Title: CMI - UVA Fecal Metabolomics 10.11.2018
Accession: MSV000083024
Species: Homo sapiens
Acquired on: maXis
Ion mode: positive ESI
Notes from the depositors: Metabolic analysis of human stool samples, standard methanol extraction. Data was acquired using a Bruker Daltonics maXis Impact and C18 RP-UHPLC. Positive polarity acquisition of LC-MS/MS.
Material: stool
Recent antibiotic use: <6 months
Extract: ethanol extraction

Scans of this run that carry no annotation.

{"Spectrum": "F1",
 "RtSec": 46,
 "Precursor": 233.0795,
 "msms": [[233.0782, 1000], [84.9600, 227], [144.0030, 211], [181.0410, 171], [125.9859, 165], [174.9926, 151], [190.9590, 129], [163.0261, 121], [111.9693, 111], [193.0028, 95], [84.9974, 89], [207.0986, 89], [145.9965, 85], [105.0313, 83], [189.0489, 83], [193.0464, 83], [174.0760, 81], [207.0551, 76]]}

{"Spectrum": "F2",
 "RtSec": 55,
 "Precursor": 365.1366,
 "msms": [[365.1374, 1000], [84.0449, 95], [237.0568, 95], [193.0787, 87], [164.0942, 76], [239.0979, 72], [347.1626, 70], [164.0129, 66], [154.9984, 65], [232.9393, 65], [275.0826, 65], [308.0078, 65], [88.9666, 63], [144.9624, 63], [260.0581, 63], [270.9639, 61], [277.0566, 61], [317.0566, 61]]}

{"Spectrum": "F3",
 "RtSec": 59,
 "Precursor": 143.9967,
 "msms": [[84.9592, 1000], [98.9887, 114], [107.0511, 112], [86.0995, 109], [128.1077, 109], [100.0374, 96], [83.0495, 91], [126.9480, 91], [102.9721, 86], [85.9651, 81], [105.0222, 73], [130.0752, 34]]}

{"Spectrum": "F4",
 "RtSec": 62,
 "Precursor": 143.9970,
 "msms": [[84.9605, 1000], [102.9702, 210], [90.0528, 202], [86.0767, 178], [113.0287, 131], [128.1094, 102], [84.9394, 94], [97.0282, 89], [100.0190, 89], [97.0654, 87], [120.9777, 84], [127.0360, 81], [84.0469, 45], [125.9805, 34]]}

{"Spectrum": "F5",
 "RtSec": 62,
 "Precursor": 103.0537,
 "msms": [[103.0541, 1000], [77.0376, 287], [86.1011, 108], [76.0291, 60], [76.9574, 37]]}

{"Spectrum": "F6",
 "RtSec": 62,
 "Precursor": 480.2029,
 "msms": [[166.0878, 1000], [120.0811, 792], [121.0832, 111], [167.0878, 76], [134.0985, 37], [149.0586, 36], [151.1201, 32], [103.0559, 28], [403.1181, 27], [121.0492, 26], [264.1555, 25], [224.8396, 24], [175.0335, 23], [136.8840, 21], [148.8686, 20], [183.0533, 20], [389.0094, 20]]}

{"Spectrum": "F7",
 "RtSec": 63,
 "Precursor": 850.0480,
 "msms": [[808.0045, 1000], [808.9928, 113], [299.9264, 96], [246.9230, 79], [248.9158, 78], [175.9882, 67], [675.9951, 62], [565.9751, 58], [245.9354, 55], [431.9475, 49], [232.9201, 45], [451.9545, 41], [205.9834, 41], [254.9655, 40], [503.9438, 40], [689.7621, 39], [386.4195, 38], [732.4612, 37]]}

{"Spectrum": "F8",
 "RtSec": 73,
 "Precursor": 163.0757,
 "msms": [[84.9602, 1000], [105.0365, 415], [163.0768, 394], [120.0793, 331], [117.0537, 137], [124.0296, 137], [127.9745, 120], [120.0521, 117], [136.9493, 104], [115.0302, 97], [145.0039, 97], [89.0245, 94], [85.9644, 89], [118.0639, 89], [98.9825, 79], [134.9609, 79], [119.0829, 71], [86.9537, 69]]}

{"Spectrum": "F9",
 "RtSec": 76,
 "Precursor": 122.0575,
 "msms": [[122.0576, 1000], [105.0698, 301], [93.0720, 130], [104.0556, 89], [105.0320, 82]]}

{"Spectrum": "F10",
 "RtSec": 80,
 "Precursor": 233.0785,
 "msms": [[233.0799, 1000], [84.9589, 820], [145.0155, 295], [183.0192, 207], [143.9928, 203], [120.9975, 171], [175.0438, 161], [111.0562, 141], [125.9870, 141], [142.1201, 141], [187.1490, 134], [158.1266, 131], [223.0580, 131], [102.9682, 128], [134.9779, 125], [157.9756, 125], [190.9603, 125], [100.9923, 121]]}

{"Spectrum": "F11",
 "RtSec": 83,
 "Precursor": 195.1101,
 "msms": [[195.1123, 1000], [135.0476, 305], [84.9609, 119], [138.0522, 117], [126.9971, 96], [86.0934, 68], [85.0207, 67], [144.9578, 65], [168.9297, 65], [130.9946, 61], [164.9699, 53], [124.0748, 51], [135.9476, 49], [125.0021, 47], [146.9921, 43], [108.9566, 31]]}

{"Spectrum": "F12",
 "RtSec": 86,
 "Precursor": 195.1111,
 "msms": [[195.1105, 1000], [135.0431, 325], [84.9594, 234], [160.0595, 106], [133.0046, 104], [167.1254, 97], [134.9412, 92], [166.9819, 92], [106.9906, 87], [120.9809, 85], [147.9897, 85], [179.1108, 80], [157.9628, 78], [175.9741, 78], [82.9887, 76], [148.1104, 76], [175.9935, 76], [153.1398, 73]]}

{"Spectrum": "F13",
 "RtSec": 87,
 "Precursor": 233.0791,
 "msms": [[233.0807, 1000], [84.9578, 477], [125.9864, 283], [144.9563, 224], [204.0579, 217], [100.9683, 145], [177.0032, 145], [145.0172, 128], [137.0185, 118], [187.1441, 118], [93.0692, 115], [143.9950, 115], [197.0053, 115], [143.1146, 112], [156.1716, 112], [100.9831, 105], [132.0829, 105], [75.0621, 102]]}

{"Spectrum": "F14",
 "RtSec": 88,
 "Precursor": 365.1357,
 "msms": [[365.1386, 1000], [195.1102, 551], [329.1788, 70], [144.0445, 62], [345.0448, 61], [233.1603, 59], [84.9639, 56], [179.0071, 51], [147.8123, 50], [283.1410, 49], [85.0266, 45], [167.0023, 45], [355.2126, 45], [180.0803, 44], [216.0014, 44], [291.0479, 44], [281.1538, 42], [284.1448, 42]]}

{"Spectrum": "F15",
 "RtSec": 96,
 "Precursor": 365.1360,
 "msms": [[365.1392, 1000], [195.1123, 342], [149.0259, 61], [139.9965, 60], [295.0704, 58], [116.9683, 57], [211.9931, 57], [279.0535, 56], [205.1222, 54], [118.0617, 53], [196.1061, 53], [216.0693, 53], [294.0072, 50], [321.2137, 49], [84.0777, 46], [228.0632, 46], [278.1417, 46], [243.0296, 43]]}

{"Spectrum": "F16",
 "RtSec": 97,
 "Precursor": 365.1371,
 "msms": [[365.1402, 1000], [195.1069, 293], [281.1539, 146], [196.1135, 125], [285.0536, 84], [217.0460, 77], [278.9023, 77], [311.1564, 72], [129.0847, 71], [319.1994, 67], [180.9758, 66], [228.0067, 66], [222.0853, 61], [174.8898, 59], [311.0729, 59], [87.0446, 49], [136.0651, 49], [161.0511, 48]]}

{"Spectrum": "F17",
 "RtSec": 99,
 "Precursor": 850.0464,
 "msms": [[808.0004, 1000], [675.9840, 206], [245.9370, 202], [227.9256, 139], [807.9089, 109], [850.0447, 101], [243.9442, 95], [247.9367, 79], [808.9998, 76], [563.9674, 73], [225.9299, 65], [357.9509, 65], [246.9243, 62], [319.9366, 62], [223.1099, 60], [241.1079, 58], [165.9455, 56], [205.9159, 56]]}

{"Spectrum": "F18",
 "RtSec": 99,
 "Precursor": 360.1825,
 "msms": [[163.0759, 1000], [164.0791, 168], [105.0313, 126], [105.0554, 84], [331.2191, 79], [161.0957, 74], [247.9975, 68], [182.0492, 58], [95.0490, 57], [358.0899, 57], [114.0870, 55], [228.0961, 52], [259.9558, 52], [270.9189, 50], [299.2756, 49], [170.9788, 47], [245.0957, 45], [184.9015, 44]]}

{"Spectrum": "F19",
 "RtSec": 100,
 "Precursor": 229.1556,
 "msms": [[105.0332, 1000], [149.0620, 905], [128.9566, 189], [229.1530, 175], [84.9600, 154], [150.0576, 151], [168.0581, 145], [151.0709, 136], [213.0023, 130], [183.1362, 127], [163.0313, 104], [186.1147, 92], [187.9804, 89], [159.9671, 86], [117.9593, 77], [131.9383, 74], [142.1020, 71], [162.0033, 71]]}

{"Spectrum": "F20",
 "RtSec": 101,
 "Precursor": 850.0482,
 "msms": [[808.0026, 1000], [809.0016, 280], [563.9628, 105], [248.9150, 95], [675.9879, 79], [227.9281, 78], [543.9563, 64], [234.9627, 58], [243.9468, 49], [850.0512, 49], [245.9318, 44], [225.9283, 42], [226.9068, 36], [339.9328, 36], [378.1386, 36], [697.0153, 36], [337.0044, 33], [635.9634, 32]]}

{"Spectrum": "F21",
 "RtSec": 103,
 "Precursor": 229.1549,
 "msms": [[149.0599, 1000], [105.0350, 678], [229.1571, 395], [84.9577, 343], [183.1470, 234], [125.9860, 161], [197.0096, 158], [145.0181, 120], [91.0537, 112], [111.9868, 107], [133.1017, 96], [193.1247, 94], [213.9855, 94], [129.0984, 86], [131.0072, 86], [144.9575, 86], [144.9903, 86], [203.0767, 86]]}

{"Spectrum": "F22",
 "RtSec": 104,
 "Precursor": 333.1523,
 "msms": [[149.0602, 1000], [105.0337, 186], [150.0625, 169], [106.0369, 27], [149.0262, 23], [150.0900, 23]]}

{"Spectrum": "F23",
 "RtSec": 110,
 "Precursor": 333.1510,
 "msms": [[149.0598, 1000], [105.0335, 237], [150.0632, 139], [251.1808, 40], [128.0599, 23], [85.0481, 21], [173.1211, 20], [232.9068, 20], [240.9902, 20]]}

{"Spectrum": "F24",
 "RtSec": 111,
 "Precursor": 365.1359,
 "msms": [[365.1336, 1000], [195.1106, 114], [282.1541, 107], [199.1707, 101], [338.2211, 99], [273.1563, 84], [199.2128, 78], [158.9939, 71], [182.0788, 69], [81.0318, 67], [109.1004, 67], [229.0165, 65], [106.0638, 64], [130.0664, 64], [163.0791, 64], [298.0457, 62], [281.1031, 58], [261.1572, 56]]}

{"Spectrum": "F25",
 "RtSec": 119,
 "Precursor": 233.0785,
 "msms": [[233.0807, 1000], [84.9585, 775], [125.9865, 234], [162.9715, 185], [163.0294, 130], [211.1327, 87], [214.0416, 87], [101.1058, 83], [146.9731, 81], [143.9888, 79], [100.0777, 78], [103.0579, 76], [118.9792, 76], [178.0917, 72], [179.9732, 72], [100.9883, 70], [130.9749, 66], [146.0823, 66]]}

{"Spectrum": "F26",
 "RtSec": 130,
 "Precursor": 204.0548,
 "msms": [[84.9594, 1000], [145.0207, 164], [163.0256, 121], [146.9978, 117], [173.0288, 110], [186.1494, 106], [158.1197, 99], [141.0895, 88], [184.0741, 88], [102.9687, 85], [125.9832, 85], [145.1099, 85], [130.9765, 83], [183.0234, 83], [84.0447, 81], [177.0336, 81], [159.9915, 79], [143.9997, 76]]}

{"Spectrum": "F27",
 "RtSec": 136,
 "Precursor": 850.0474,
 "msms": [[807.9986, 1000], [245.9319, 192], [808.9977, 176], [299.9222, 86], [850.0490, 73], [693.9907, 66], [164.9536, 65], [228.9071, 59], [675.9904, 59], [807.9230, 59], [330.9609, 58], [451.9656, 58], [227.9260, 55], [543.9659, 55], [225.9341, 49], [232.9206, 49], [305.9865, 49], [319.9332, 49]]}

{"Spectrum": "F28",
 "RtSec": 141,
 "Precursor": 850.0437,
 "msms": [[808.0034, 1000], [245.9401, 211], [299.9325, 178], [227.9273, 161], [808.9941, 153], [850.0443, 153], [675.9790, 149], [810.0096, 133], [228.9120, 117], [225.9300, 109], [175.9865, 93], [319.9378, 86], [246.9173, 76], [392.8161, 71], [695.9860, 67], [214.9324, 65], [237.9584, 64], [247.9362, 64]]}

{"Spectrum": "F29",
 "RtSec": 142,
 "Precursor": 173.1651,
 "msms": [[84.9601, 1000], [156.1353, 509], [125.9862, 329], [155.1067, 260], [144.0010, 155], [144.0461, 155], [144.0758, 142], [86.0592, 127], [99.0054, 123], [165.1060, 123], [109.1017, 111], [120.9506, 98], [131.9226, 95], [86.9506, 92], [118.9269, 92], [128.9848, 92], [113.9656, 89], [164.0076, 89]]}

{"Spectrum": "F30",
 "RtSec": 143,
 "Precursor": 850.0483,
 "msms": [[808.0055, 1000], [675.9855, 170], [246.9183, 168], [808.9944, 151], [245.9353, 121], [635.9760, 103], [227.9264, 84], [655.9781, 84], [210.9179, 80], [583.9729, 80], [243.9420, 76], [694.0004, 75], [809.9797, 72], [359.9437, 66], [228.9088, 64], [175.9855, 60], [544.0259, 56], [166.9238, 55]]}
